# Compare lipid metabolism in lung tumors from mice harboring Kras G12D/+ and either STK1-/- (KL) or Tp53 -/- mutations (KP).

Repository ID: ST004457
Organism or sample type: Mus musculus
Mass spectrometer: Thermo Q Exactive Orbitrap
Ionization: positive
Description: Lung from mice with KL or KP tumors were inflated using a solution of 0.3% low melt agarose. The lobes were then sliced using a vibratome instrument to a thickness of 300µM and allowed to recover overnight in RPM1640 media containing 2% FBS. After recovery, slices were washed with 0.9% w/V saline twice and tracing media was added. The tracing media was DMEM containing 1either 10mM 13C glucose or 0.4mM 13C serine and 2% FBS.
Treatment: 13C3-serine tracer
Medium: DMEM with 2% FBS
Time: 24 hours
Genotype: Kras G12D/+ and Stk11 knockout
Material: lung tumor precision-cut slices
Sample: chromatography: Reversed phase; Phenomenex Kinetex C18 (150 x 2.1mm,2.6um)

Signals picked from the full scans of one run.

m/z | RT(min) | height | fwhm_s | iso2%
690.543 | 11.52 | 8.9e6 | 5 | 10
854.568 | 11.53 | 5.5e7 | 4 | 14
1483.120 | 11.54 | 1.8e7 | 4 | 51
1409.105 | 11.55 | 9.7e7 | 4 | 39
792.553 | 11.55 | 1.2e7 | 5 | 12
1560.099 | 11.55 | 9.8e6 | 4 | 58
780.553 | 11.56 | 3.5e8 | 7 | -
830.568 | 11.56 | 5.8e7 | 7 | 14
1536.099 | 11.56 | 1.4e7 | 7 | 57
783.562 | 11.56 | 8.4e6 | 5 | -
1486.084 | 11.57 | 8.0e7 | 6 | 48
1436.067 | 11.57 | 1.1e7 | 7 | -
1412.068 | 11.58 | 5.6e8 | 6 | 38
706.538 | 11.60 | 3.9e9 | 7 | 11
728.519 | 11.63 | 2.0e7 | 8 | -
768.553 | 11.63 | 1.4e7 | 5 | 14
1513.102 | 11.63 | 1.2e7 | 6 | -
1462.084 | 11.63 | 3.1e7 | 8 | -
744.553 | 11.64 | 3.6e7 | 5 | 13
738.506 | 11.64 | 2.9e7 | 4 | 14
788.521 | 11.64 | 9.2e6 | 4 | 15
664.491 | 11.64 | 8.5e6 | 4 | -
782.568 | 11.65 | 2.2e8 | 3 | 13
806.569 | 11.65 | 7.7e7 | 5 | 15
605.550 | 11.65 | 3.4e7 | 4 | 8
641.302 | 11.65 | 3.0e7 | 3 | 5
1489.102 | 11.65 | 2.8e7 | 4 | 19
1512.099 | 11.65 | 1.5e7 | 6 | -
794.589 | 11.65 | 1.2e7 | 4 | -
764.558 | 11.65 | 1.1e7 | 4 | 17
738.645 | 11.66 | 1.6e7 | 3 | 12
729.590 | 11.66 | 1.6e7 | 3 | 12
764.522 | 11.66 | 8.3e6 | 5 | 15
1438.084 | 11.67 | 1.5e8 | 4 | 41
1514.113 | 11.67 | 2.0e7 | 4 | 40
740.557 | 11.67 | 1.3e7 | 3 | -
1464.099 | 11.74 | 8.2e8 | 7 | 42
1437.136 | 11.74 | 2.0e7 | 5 | 56
732.554 | 11.76 | 4.6e9 | 8 | 11
705.590 | 11.76 | 1.5e8 | 6 | 30
754.535 | 11.76 | 1.8e7 | 9 | -
1422.053 | 11.76 | 1.3e7 | 4 | 44
690.506 | 11.77 | 3.5e7 | 5 | 15
766.574 | 11.78 | 8.2e6 | 4 | -
1538.115 | 11.79 | 2.9e8 | 4 | -
1512.100 | 11.80 | 1.5e7 | 4 | -
806.569 | 11.81 | 2.7e9 | 4 | 14
1612.131 | 11.81 | 1.9e8 | 3 | 57
828.550 | 11.81 | 1.2e7 | 4 | -
1452.099 | 11.82 | 9.7e6 | 4 | 47
1514.115 | 11.83 | 5.9e7 | 4 | -
1526.115 | 11.83 | 2.1e7 | 3 | 50
764.558 | 11.83 | 1.2e7 | 4 | -
720.553 | 11.83 | 1.7e8 | 5 | 11
1588.131 | 11.83 | 1.5e8 | 4 | 53
782.569 | 11.85 | 1.6e9 | 7 | -
1564.131 | 11.85 | 2.2e8 | 5 | 48
764.521 | 11.85 | 6.5e7 | 10 | 19
1490.116 | 11.85 | 4.5e7 | 8 | -
1478.116 | 11.85 | 2.4e7 | 5 | 42
1502.116 | 11.85 | 2.2e7 | 5 | 52
1546.083 | 11.86 | 1.0e7 | 6 | -
1540.131 | 11.88 | 2.7e8 | 5 | 48
1516.131 | 11.89 | 2.4e8 | 6 | 44
690.543 | 11.89 | 3.1e7 | 7 | -
1547.086 | 11.89 | 8.5e6 | 7 | -
1522.084 | 11.90 | 2.1e7 | 6 | 54
758.569 | 11.90 | 2.4e9 | 8 | 12
1498.084 | 11.90 | 3.2e7 | 5 | 50
722.512 | 11.92 | 2.4e7 | 7 | -
740.522 | 11.93 | 1.8e8 | 6 | 15
1474.083 | 11.93 | 2.0e7 | 5 | 46
1450.121 | 11.93 | 1.7e7 | 5 | 45
767.576 | 11.93 | 7.4e6 | 6 | -
832.585 | 11.94 | 5.3e7 | 6 | -
716.522 | 11.95 | 1.9e8 | 6 | 13
692.559 | 11.95 | 1.6e8 | 6 | 10
1567.150 | 11.96 | 4.1e7 | 5 | -
790.537 | 11.97 | 3.2e7 | 6 | 20
1504.131 | 11.97 | 1.3e7 | 6 | 46
724.528 | 11.97 | 1.1e7 | 6 | 18
808.584 | 11.98 | 5.6e8 | 6 | 14
1525.100 | 11.98 | 8.3e6 | 5 | -
746.569 | 11.99 | 2.2e8 | 6 | 11
1592.158 | 11.99 | 1.8e7 | 6 | 39
1569.161 | 11.99 | 1.0e7 | 8 | -
1554.146 | 11.99 | 8.7e6 | 5 | 50
751.601 | 12.00 | 3.0e7 | 6 | 12
766.538 | 12.02 | 1.0e8 | 5 | 15
716.558 | 12.03 | 1.2e8 | 5 | -
870.754 | 12.03 | 1.7e7 | 6 | 23
784.584 | 12.04 | 4.7e8 | 6 | 12
742.538 | 12.04 | 7.1e7 | 4 | 12
944.770 | 12.04 | 2.8e7 | 6 | 26
714.618 | 12.04 | 2.8e7 | 5 | 12
796.584 | 12.04 | 1.1e7 | 4 | 13
674.511 | 12.04 | 3.9e7 | 4 | 8
820.584 | 12.04 | 1.7e7 | 4 | 15
834.600 | 12.04 | 1.6e7 | 4 | 20
772.584 | 12.04 | 1.2e7 | 4 | 14
718.574 | 12.05 | 2.2e8 | 4 | 10
790.573 | 12.05 | 1.8e8 | 3 | 14
731.606 | 12.05 | 7.8e7 | 3 | 11
1518.145 | 12.06 | 4.9e7 | 4 | 46
1492.130 | 12.06 | 3.3e7 | 4 | -
1466.116 | 12.06 | 1.5e7 | 5 | -
1480.130 | 12.06 | 8.5e6 | 4 | 43
1452.136 | 12.07 | 3.1e7 | 4 | 45
1524.136 | 12.07 | 2.7e7 | 4 | -
520.508 | 12.07 | 1.7e7 | 5 | 16
756.550 | 12.07 | 1.5e7 | 10 | -
538.519 | 12.07 | 1.0e7 | 5 | 16
734.569 | 12.10 | 4.0e9 | 8 | 11
1468.131 | 12.10 | 1.0e9 | 6 | 43
1482.089 | 12.15 | 4.8e7 | 5 | -
1500.136 | 12.15 | 2.7e7 | 5 | -
748.526 | 12.16 | 1.3e8 | 7 | 13
766.573 | 12.16 | 8.2e7 | 6 | 10
1526.151 | 12.16 | 2.3e7 | 6 | -
692.522 | 12.16 | 9.6e6 | 5 | 17
772.584 | 12.17 | 1.2e7 | 5 | 16
1476.137 | 12.17 | 1.0e7 | 4 | -
792.589 | 12.17 | 9.4e7 | 6 | 13
1458.090 | 12.17 | 6.6e7 | 4 | 48
742.573 | 12.18 | 4.4e7 | 4 | -
1502.150 | 12.18 | 3.1e7 | 5 | -
724.528 | 12.19 | 3.7e8 | 5 | 11
1448.048 | 12.19 | 1.1e7 | 4 | 59
944.770 | 12.19 | 1.1e7 | 15 | -
768.589 | 12.20 | 2.5e8 | 5 | 11
669.334 | 12.20 | 1.7e7 | 4 | -
706.574 | 12.20 | 8.9e6 | 5 | 12
1478.151 | 12.20 | 7.7e6 | 5 | 34
1494.147 | 12.21 | 1.7e8 | 7 | 43
700.527 | 12.21 | 5.0e7 | 6 | 10
1484.105 | 12.21 | 4.4e7 | 6 | -
1552.167 | 12.21 | 9.1e6 | 6 | -
1508.105 | 12.21 | 8.7e6 | 6 | -
1528.167 | 12.22 | 3.3e7 | 5 | 54
1504.163 | 12.22 | 1.8e7 | 7 | 38
774.542 | 12.22 | 1.7e7 | 8 | -
1461.105 | 12.23 | 1.1e7 | 8 | -
1520.162 | 12.24 | 2.7e8 | 5 | 43
744.590 | 12.24 | 7.4e7 | 7 | 11
1486.115 | 12.24 | 2.4e7 | 7 | -
760.585 | 12.24 | 2.7e9 | 7 | 12
726.544 | 12.26 | 7.3e7 | 7 | 13
1510.120 | 12.26 | 1.9e7 | 5 | -
818.605 | 12.26 | 9.7e6 | 8 | 16
1488.126 | 12.26 | 7.2e6 | 6 | -
1478.114 | 12.27 | 1.4e7 | 5 | 46
718.538 | 12.28 | 9.4e7 | 6 | 13
1571.182 | 12.28 | 1.7e7 | 5 | -
702.544 | 12.29 | 1.4e7 | 6 | 9
1508.163 | 12.29 | 8.9e6 | 5 | 50
750.543 | 12.30 | 1.1e8 | 6 | 12
733.622 | 12.30 | 2.3e7 | 6 | 29
1554.182 | 12.30 | 7.6e6 | 6 | 45
540.535 | 12.31 | 3.5e7 | 5 | -
541.538 | 12.31 | 2.2e7 | 5 | -
542.542 | 12.31 | 3.2e7 | 5 | 7
794.605 | 12.32 | 1.1e8 | 5 | 13
748.585 | 12.32 | 1.0e8 | 10 | 11
812.654 | 12.32 | 3.1e7 | 7 | 18
714.618 | 12.32 | 1.9e7 | 14 | 14
783.637 | 12.32 | 1.4e7 | 6 | 14
795.628 | 12.32 | 1.4e7 | 7 | 22
752.559 | 12.34 | 7.3e7 | 5 | 13
803.632 | 12.34 | 3.3e7 | 5 | 16
1594.178 | 12.34 | 2.1e7 | 4 | -
834.600 | 12.35 | 5.5e8 | 5 | 14
1568.162 | 12.35 | 1.5e7 | 5 | -
870.754 | 12.36 | 1.7e7 | 23 | -
630.509 | 12.36 | 1.2e7 | 4 | 10
792.553 | 12.37 | 2.0e8 | 5 | 23
1570.176 | 12.38 | 1.8e7 | 11 | -
1644.194 | 12.38 | 1.0e7 | 4 | 53
810.600 | 12.39 | 7.7e8 | 6 | 14
1620.194 | 12.39 | 2.1e7 | 5 | 57
1544.162 | 12.39 | 1.3e7 | 6 | 100
1578.145 | 12.40 | 1.1e7 | 5 | 58
1596.194 | 12.42 | 3.0e7 | 5 | 50
721.582 | 12.42 | 1.2e7 | 3 | -
786.600 | 12.43 | 8.8e8 | 7 | 13
768.553 | 12.43 | 3.1e8 | 6 | 18
1504.168 | 12.43 | 5.2e7 | 5 | -
809.653 | 12.43 | 5.1e7 | 10 | -
1528.169 | 12.43 | 2.8e7 | 5 | 51
1572.193 | 12.43 | 2.5e7 | 5 | 49
1554.143 | 12.43 | 1.3e7 | 5 | 56
1486.121 | 12.43 | 1.1e7 | 5 | -
1478.153 | 12.43 | 9.4e6 | 7 | -
771.609 | 12.43 | 8.3e6 | 11 | -
718.575 | 12.44 | 8.3e8 | 7 | -
1436.142 | 12.45 | 2.6e7 | 5 | -
744.553 | 12.45 | 1.1e8 | 7 | 16
1452.136 | 12.45 | 1.4e7 | 7 | -
738.543 | 12.45 | 7.4e6 | 7 | -
582.509 | 12.47 | 2.5e7 | 5 | 8
676.527 | 12.47 | 2.3e7 | 6 | 7
